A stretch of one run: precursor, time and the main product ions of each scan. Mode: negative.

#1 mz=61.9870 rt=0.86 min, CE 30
61.987:100

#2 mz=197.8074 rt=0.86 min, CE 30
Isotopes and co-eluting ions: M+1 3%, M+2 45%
61.987:3 141.912:2 160.841:36 162.838:100 197.808:98

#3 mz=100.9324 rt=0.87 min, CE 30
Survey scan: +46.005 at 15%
73.028:1 84.950:6 100.932:100

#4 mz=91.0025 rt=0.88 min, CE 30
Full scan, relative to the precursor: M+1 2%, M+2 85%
60.022:24 74.989:100 78.053:23

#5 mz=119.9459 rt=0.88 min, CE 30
61.987:100 62.087:3 90.058:3

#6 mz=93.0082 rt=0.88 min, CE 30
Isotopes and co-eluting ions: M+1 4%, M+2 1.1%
64.005:3 65.013:39 65.997:12 93.008:100

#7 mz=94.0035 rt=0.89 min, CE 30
61.049:7 65.013:42 66.010:16 66.017:100 67.001:30 94.005:63

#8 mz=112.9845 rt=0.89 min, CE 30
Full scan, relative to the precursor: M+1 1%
68.994:100 76.924:30 90.022:28 96.101:26

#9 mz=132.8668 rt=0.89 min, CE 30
71.013:3 115.003:6 130.129:1 132.867:100

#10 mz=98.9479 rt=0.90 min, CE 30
82.953:5 98.948:100

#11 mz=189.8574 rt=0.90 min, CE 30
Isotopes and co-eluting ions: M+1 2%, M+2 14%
61.987:25 101.951:6 143.864:100 161.875:50 189.857:15

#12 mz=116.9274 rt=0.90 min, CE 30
71.906:1 73.028:1 99.925:19 116.927:100

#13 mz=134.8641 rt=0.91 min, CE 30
51.608:1 56.242:2 58.160:1 63.556:1 92.598:1 134.864:100

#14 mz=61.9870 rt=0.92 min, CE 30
61.987:100

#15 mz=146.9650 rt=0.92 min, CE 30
58.958:5 61.987:100 87.924:7 102.948:16

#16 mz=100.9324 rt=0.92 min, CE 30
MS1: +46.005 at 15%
59.013:1 84.950:1 100.932:100

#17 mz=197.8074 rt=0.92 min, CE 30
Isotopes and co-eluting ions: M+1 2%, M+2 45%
160.841:35 162.838:92 197.808:100

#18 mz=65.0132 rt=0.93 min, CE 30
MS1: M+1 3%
64.005:3 65.013:100

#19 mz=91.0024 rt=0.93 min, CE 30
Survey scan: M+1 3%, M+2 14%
50.002:100 64.018:11 72.354:4

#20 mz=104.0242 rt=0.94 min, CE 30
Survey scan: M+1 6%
72.008:39 74.024:100 76.882:19 99.925:89 104.024:39

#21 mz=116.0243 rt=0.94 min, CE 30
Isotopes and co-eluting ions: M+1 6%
65.013:56 89.013:100 116.024:97

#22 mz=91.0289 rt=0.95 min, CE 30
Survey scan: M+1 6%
50.002:46 64.018:12 91.029:100

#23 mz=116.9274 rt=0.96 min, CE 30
73.028:2 99.925:17 116.927:100

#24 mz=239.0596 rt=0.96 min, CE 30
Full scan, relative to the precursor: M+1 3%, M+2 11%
91.021:7 154.062:4 195.139:14 223.028:100

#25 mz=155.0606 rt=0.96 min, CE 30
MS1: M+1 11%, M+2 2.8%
52.926:8 55.018:10 57.974:11 95.052:9 111.009:10 155.061:100

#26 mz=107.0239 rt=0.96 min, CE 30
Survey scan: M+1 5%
64.005:7 65.013:100 107.024:75

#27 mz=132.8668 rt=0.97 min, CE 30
64.022:1 71.012:3 115.003:6 132.867:100

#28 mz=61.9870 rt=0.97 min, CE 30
61.987:100

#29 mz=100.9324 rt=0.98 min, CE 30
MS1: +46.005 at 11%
69.923:1 100.932:100

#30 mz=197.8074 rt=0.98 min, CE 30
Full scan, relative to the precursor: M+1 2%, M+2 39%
160.841:36 162.838:94 197.807:100

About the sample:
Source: Arabidopsis thaliana
Mass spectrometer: Thermo Q Exactive HF hybrid Orbitrap
Preparation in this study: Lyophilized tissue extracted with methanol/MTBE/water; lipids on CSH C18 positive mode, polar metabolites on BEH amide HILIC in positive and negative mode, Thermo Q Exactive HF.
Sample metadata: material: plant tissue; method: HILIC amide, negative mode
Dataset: Arabidopsis Nit1 knockout metabolomics
